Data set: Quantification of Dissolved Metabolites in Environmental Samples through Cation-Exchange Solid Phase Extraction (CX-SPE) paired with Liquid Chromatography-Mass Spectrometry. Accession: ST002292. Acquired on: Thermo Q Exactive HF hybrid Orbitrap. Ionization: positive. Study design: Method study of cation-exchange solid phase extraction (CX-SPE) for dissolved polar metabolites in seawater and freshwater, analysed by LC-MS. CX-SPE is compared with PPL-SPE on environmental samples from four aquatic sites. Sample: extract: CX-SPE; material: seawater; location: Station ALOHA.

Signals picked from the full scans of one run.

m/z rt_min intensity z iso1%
60.058 12.46 4.9e5 - -
179.035 12.56 1.6e5 - -
372.190 12.66 9.5e5 - -
399.128 12.66 1.9e5 - -
377.146 12.69 1.3e6 - -
60.058 12.69 5.4e5 - -
376.142 12.69 1.7e5 - -
91.030 12.75 1.6e5 - -
87.092 12.77 3.5e5 - -
189.005 12.79 3.1e5 1 5
173.031 12.79 2.3e5 - -
167.023 12.79 2.1e5 - -
87.092 13.00 3.2e5 - -
60.058 13.11 4.7e5 - -
60.058 13.18 5.1e5 - -
60.058 13.29 4.9e5 - -
87.092 13.65 4.5e5 - -
101.071 13.65 2.4e5 - -
111.092 13.70 1.8e5 - -
60.058 13.90 5.2e5 - -
62.982 13.90 3.1e5 - -
234.918 13.96 2.3e5 - -
144.928 14.05 2.2e5 - -
60.058 14.06 5.0e5 - -
128.954 14.09 2.1e6 - -
168.946 14.09 1.8e5 - -
87.092 14.16 3.3e5 - -
60.058 14.35 5.6e5 - -
319.107 14.37 1.7e6 1 10
246.965 14.37 7.6e5 1 7
87.092 14.37 3.5e5 - -
470.941 14.37 3.5e5 1 19
287.991 14.37 3.2e5 - -
268.947 14.43 2.3e5 - -
87.092 14.56 1.6e5 - -
156.949 14.65 1.8e5 - -
60.058 14.68 4.8e5 - -
284.870 14.78 2.0e5 - -
204.913 14.78 1.5e5 - -
60.058 14.86 5.8e5 - -
257.091 14.86 2.1e5 1 7
133.028 14.92 2.2e5 - -
137.983 14.94 2.7e5 - -
257.933 14.94 1.5e5 - -
215.081 14.95 2.5e6 - -
60.064 14.97 2.0e6 - -
270.148 15.05 2.1e6 1 10
142.939 15.05 7.9e5 - -
262.888 15.05 7.4e5 - -
382.837 15.05 2.9e5 - -
101.071 15.07 1.6e5 - -
284.870 15.09 2.2e5 - -
204.913 15.18 2.3e5 - -
164.921 15.22 7.8e5 - -
60.058 15.65 5.3e5 - -
87.092 15.66 1.7e5 - -
60.058 16.04 5.9e5 - -
60.058 16.22 5.9e5 - -
153.090 16.57 1.8e5 - -
60.058 16.62 5.7e5 - -
60.058 16.76 5.8e5 - -
87.092 16.98 1.4e5 - -
60.058 17.97 6.2e5 - -
62.061 20.07 1.4e5 - -
93.022 20.72 1.7e5 - -
234.918 20.74 3.6e5 - -
128.954 20.82 2.8e6 - -
168.946 20.90 2.7e5 - -
144.928 20.90 2.3e5 - -
274.911 21.01 2.0e5 - -
139.018 21.16 1.5e5 - -
179.035 21.29 1.8e5 - -
62.983 21.39 3.6e5 - -
87.092 21.52 1.1e7 - -
85.077 21.52 7.1e6 - -
111.092 21.52 4.3e6 1 6
103.087 21.52 2.9e6 - -
126.103 21.52 2.4e6 - -
73.077 21.52 2.2e6 - -
97.077 21.52 1.7e6 - -
113.108 21.52 1.2e6 - -
70.066 21.52 1.1e6 - -
109.076 21.52 8.1e5 - -
100.087 21.52 7.2e5 - -
114.103 21.52 7.1e5 - -
99.092 21.52 7.0e5 - -
89.072 21.52 6.7e5 - -
117.103 21.52 6.0e5 - -
142.098 21.52 5.8e5 - -
115.087 21.52 5.7e5 - -
127.087 21.52 5.5e5 - -
101.108 21.52 5.4e5 - -
128.082 21.52 5.0e5 - -
139.098 21.52 4.8e5 - -
144.113 21.52 4.7e5 - -
154.098 21.52 4.0e5 - -
129.102 21.52 4.0e5 - -
140.118 21.52 3.8e5 - -
138.103 21.52 3.8e5 - -
136.087 21.52 3.7e5 - -
151.098 21.52 3.3e5 - -
165.114 21.52 2.8e5 - -
125.108 21.52 2.7e5 - -
96.081 21.52 2.6e5 - -
144.077 21.52 2.0e5 - -
123.092 21.52 1.6e5 - -
158.129 21.52 1.5e5 - -
141.102 21.52 1.4e5 - -
131.082 21.53 2.3e5 - -
